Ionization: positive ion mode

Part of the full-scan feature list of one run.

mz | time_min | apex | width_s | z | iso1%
538.557 | 13.78 | 3.0e0 | 5 | - | -
161.976 | 13.78 | 5.1e0 | 5 | - | -
102.092 | 13.78 | 4.1e0 | 5 | - | -
224.988 | 13.79 | 1.0e1 | 4 | - | -
663.487 | 13.80 | 9.1e0 | 5 | - | -
438.389 | 13.80 | 8.4e0 | 5 | - | -
588.553 | 13.80 | 3.0e0 | 3 | - | -
163.986 | 13.81 | 7.1e0 | 4 | - | -
145.954 | 13.82 | 2.0e1 | 4 | - | -
101.074 | 13.82 | 1.6e1 | 4 | - | -
409.276 | 13.82 | 2.0e0 | 5 | - | -
100.013 | 13.83 | 1.6e1 | 15 | - | -
606.619 | 13.83 | 5.1e0 | 5 | - | -
111.768 | 13.83 | 2.0e0 | 3 | - | -
137.968 | 13.83 | 1.6e1 | 9 | - | -
614.469 | 13.84 | 1.2e1 | 4 | - | -
128.958 | 13.84 | 1.0e1 | 4 | - | -
391.829 | 13.84 | 5.1e0 | 4 | - | -
187.994 | 13.84 | 3.9e0 | 3 | - | -
113.518 | 13.84 | 3.2e0 | 6 | - | -
165.995 | 13.85 | 1.6e1 | 3 | - | -
443.336 | 13.85 | 1.1e1 | 3 | - | -
179.068 | 13.85 | 4.1e0 | 3 | - | -
598.643 | 13.85 | 3.0e0 | 5 | - | -
174.955 | 13.85 | 3.0e0 | 4 | - | -
158.966 | 13.86 | 3.0e1 | 9 | - | -
100.960 | 13.86 | 7.1e0 | 5 | - | -
466.422 | 13.86 | 6.1e0 | 2 | - | -
101.963 | 13.86 | 4.2e0 | 6 | - | -
140.955 | 13.87 | 1.1e1 | 8 | - | -
128.950 | 13.87 | 7.2e0 | 5 | - | -
140.464 | 13.87 | 5.1e0 | 5 | - | -
196.007 | 13.87 | 5.1e0 | 3 | - | -
715.216 | 13.87 | 4.1e0 | 9 | - | -
101.013 | 13.88 | 1.2e1 | 3 | - | -
124.964 | 13.88 | 7.4e0 | 5 | - | -
101.511 | 13.89 | 1.1e1 | 8 | - | -
142.994 | 13.89 | 2.5e1 | 14 | - | -
149.025 | 13.89 | 6.1e0 | 5 | - | -
112.309 | 13.89 | 3.0e0 | 5 | - | -
